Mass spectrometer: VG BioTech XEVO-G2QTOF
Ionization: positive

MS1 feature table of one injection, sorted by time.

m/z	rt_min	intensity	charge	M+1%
854.560	11.53	7.3e2	-	-
526.229	11.53	5.2e2	-	-
744.578	11.53	4.3e2	-	-
479.823	11.53	3.8e2	-	-
534.310	11.53	3.6e2	2	43
231.096	11.53	2.5e2	-	-
409.272	11.53	2.5e2	-	-
986.627	11.53	1.8e2	-	-
855.550	11.53	1.7e2	-	-
1029.650	11.53	1.6e2	-	-
129.109	11.53	1.6e2	-	-
1030.673	11.53	1.4e2	-	-
102.128	11.54	7.1e2	-	-
501.845	11.54	2.9e2	-	-
527.239	11.54	2.9e2	-	-
811.561	11.54	2.8e2	-	-
701.566	11.54	2.2e2	-	-
543.366	11.54	1.7e2	-	-
351.188	11.54	1.6e2	-	-
612.508	11.58	6.5e2	1	34
854.585	11.58	5.8e2	1	66
942.636	11.58	3.6e2	-	-
635.436	11.58	3.1e2	1	58
788.599	11.58	2.6e2	1	63
596.505	11.58	2.4e2	-	-
235.179	11.58	2.4e2	-	-
363.138	11.58	1.3e2	-	-
787.465	11.60	5.7e2	-	-
568.483	11.60	5.2e2	-	-
700.552	11.60	4.8e2	-	-
524.448	11.60	4.4e2	-	-
590.406	11.60	4.3e2	1	47
678.450	11.60	4.3e2	-	-
365.164	11.60	3.1e2	-	-
833.634	11.60	2.1e2	-	-
832.652	11.60	2.0e2	-	-
129.062	11.60	1.5e2	-	-
900.580	11.60	1.5e2	-	-
789.619	11.60	1.3e2	-	-
502.364	11.62	3.0e2	-	-
678.478	11.62	2.9e2	-	-
593.265	11.62	2.4e2	-	-
140.110	11.62	2.0e2	-	-
547.369	11.62	1.7e2	-	-
543.236	11.62	1.6e2	-	-
182.194	11.62	1.6e2	-	-
659.229	11.62	1.5e2	-	-
236.147	11.62	1.4e2	-	-
413.303	11.63	7.1e2	-	-
810.551	11.63	6.8e2	-	-
240.159	11.63	3.5e2	-	-
349.181	11.63	2.5e2	-	-
876.661	11.63	1.9e2	-	-
745.586	11.63	1.6e2	-	-
275.122	11.63	1.4e2	-	-
657.536	11.63	1.4e2	-	-
591.253	11.63	1.3e2	-	-
457.321	11.65	6.0e2	-	-
490.298	11.65	2.4e2	-	-
363.163	11.65	1.5e2	-	-
490.290	11.66	4.6e2	-	-
679.463	11.66	3.2e2	-	-
242.281	11.66	1.6e2	-	-
284.333	11.66	1.4e2	-	-
184.134	11.67	5.5e2	1	19
171.149	11.67	4.7e2	-	-
942.615	11.67	2.9e2	-	-
621.259	11.67	2.2e2	-	-
700.561	11.67	2.0e2	-	-
187.127	11.67	1.4e2	-	-
349.178	11.69	4.8e2	-	-
353.214	11.69	2.2e2	-	-
236.139	11.69	1.8e2	-	-
200.128	11.72	6.0e2	-	-
225.168	11.72	4.2e2	-	-
254.153	11.72	4.0e2	-	-
158.116	11.72	4.0e2	-	-
367.189	11.72	3.5e2	-	-
507.219	11.72	2.2e2	-	-
234.962	11.72	2.1e2	-	-
233.073	11.72	1.8e2	-	-
383.187	11.72	1.6e2	-	-
527.213	11.72	1.6e2	-	-
337.215	11.72	1.5e2	-	-
509.243	11.72	1.3e2	-	-
419.316	11.73	7.2e2	1	19
351.184	11.73	5.7e2	-	-
240.155	11.73	5.0e2	-	-
289.138	11.73	4.7e2	-	-
645.236	11.73	1.7e2	-	-
235.183	11.73	1.6e2	-	-
207.153	11.73	1.3e2	-	-
225.163	11.75	3.9e2	-	-
365.171	11.75	3.0e2	-	-
202.177	11.75	2.1e2	-	-
326.377	11.75	1.4e2	-	-
136.021	11.75	1.3e2	-	-
143.126	11.76	6.4e2	-	-
645.252	11.76	3.1e2	-	-
457.263	11.76	2.6e2	1	40
152.104	11.76	2.5e2	-	-
399.191	11.76	1.7e2	-	-
251.186	11.76	1.4e2	-	-
337.210	11.77	2.1e2	-	-
149.022	11.77	1.8e2	-	-
621.283	11.77	1.8e2	-	-
457.282	11.77	1.7e2	-	-
142.097	11.77	1.6e2	-	-
363.155	11.77	1.6e2	-	-
413.307	11.77	1.6e2	-	-
254.150	11.78	2.7e2	-	-
765.513	11.78	2.6e2	-	-
200.165	11.78	2.5e2	-	-
170.097	11.78	2.1e2	-	-
541.206	11.78	1.9e2	-	-
184.983	11.78	1.6e2	-	-
637.412	11.80	4.9e2	1	37
240.161	11.80	4.7e2	-	-
335.192	11.80	2.4e2	-	-
235.177	11.80	1.6e2	-	-
170.093	11.80	1.5e2	-	-
351.194	11.81	4.1e2	-	-
124.087	11.81	3.7e2	-	-
527.233	11.81	3.5e2	-	-
182.194	11.81	1.8e2	-	-
102.072	11.81	1.6e2	-	-
433.328	11.81	1.6e2	-	-
242.285	11.84	2.0e2	-	-
355.410	11.84	1.8e2	-	-
284.327	11.84	1.6e2	-	-
189.963	11.84	1.4e2	-	-
226.179	11.86	3.7e2	-	-
367.185	11.86	3.5e2	-	-
236.141	11.86	2.5e2	-	-
413.183	11.86	1.6e2	-	-
501.347	11.86	1.4e2	-	-
798.171	11.86	1.3e2	-	-
275.124	11.87	2.3e2	-	-
507.217	11.87	2.0e2	-	-
136.082	11.87	1.4e2	-	-
225.167	11.89	5.4e2	-	-
140.106	11.89	3.6e2	-	-
254.156	11.89	2.7e2	-	-
184.128	11.89	2.3e2	-	-
198.151	11.89	1.8e2	-	-
792.552	11.89	1.4e2	-	-
136.024	11.89	1.3e2	-	-
231.099	11.90	3.0e2	-	-
707.369	11.90	1.8e2	-	-
365.170	11.91	2.9e2	-	-
677.464	11.91	1.6e2	-	-
515.848	11.93	3.8e2	-	-
548.833	11.93	3.5e2	-	-
837.515	11.93	2.1e2	-	-
242.290	11.93	1.7e2	-	-
185.138	11.93	1.5e2	-	-
158.153	11.93	1.3e2	-	-
504.304	11.94	7.0e2	2	32
289.141	11.94	6.4e2	-	-
607.296	11.94	6.1e2	1	39
526.322	11.94	5.8e2	2	87
494.348	11.94	2.5e2	-	-
816.628	11.94	2.1e2	-	-
570.352	11.94	1.8e2	-	-
527.213	11.94	1.7e2	-	-
526.316	11.98	6.2e2	2	82
1013.677	11.98	4.9e2	1	55
505.307	11.98	2.9e2	-	-
482.291	11.98	2.6e2	-	-
236.146	11.98	2.4e2	-	-
121.062	11.98	2.3e2	-	-
860.661	11.98	2.3e2	-	-
507.210	11.98	2.0e2	-	-
399.188	11.98	1.4e2	-	-
633.435	11.99	2.4e2	-	-
353.211	11.99	2.1e2	-	-
706.511	12.00	3.4e2	-	-
182.189	12.00	2.2e2	-	-
381.165	12.00	2.2e2	-	-
541.230	12.00	1.9e2	-	-
509.218	12.00	1.5e2	-	-
573.414	12.02	4.8e2	-	-
234.964	12.02	3.6e2	-	-
526.217	12.02	3.5e2	-	-
728.581	12.02	3.0e2	-	-
684.557	12.02	2.8e2	-	-
242.282	12.02	2.4e2	-	-
247.110	12.02	2.3e2	-	-
103.131	12.02	1.3e2	-	-
617.436	12.03	6.6e2	-	-
207.158	12.03	2.9e2	-	-
365.178	12.03	2.7e2	-	-
225.162	12.03	2.6e2	-	-
707.493	12.03	1.9e2	-	-
574.404	12.03	1.8e2	-	-
883.599	12.03	1.7e2	-	-
809.537	12.03	1.4e2	-	-
504.793	12.03	1.4e2	-	-
529.376	12.04	3.8e2	-	-
640.536	12.04	3.3e2	-	-
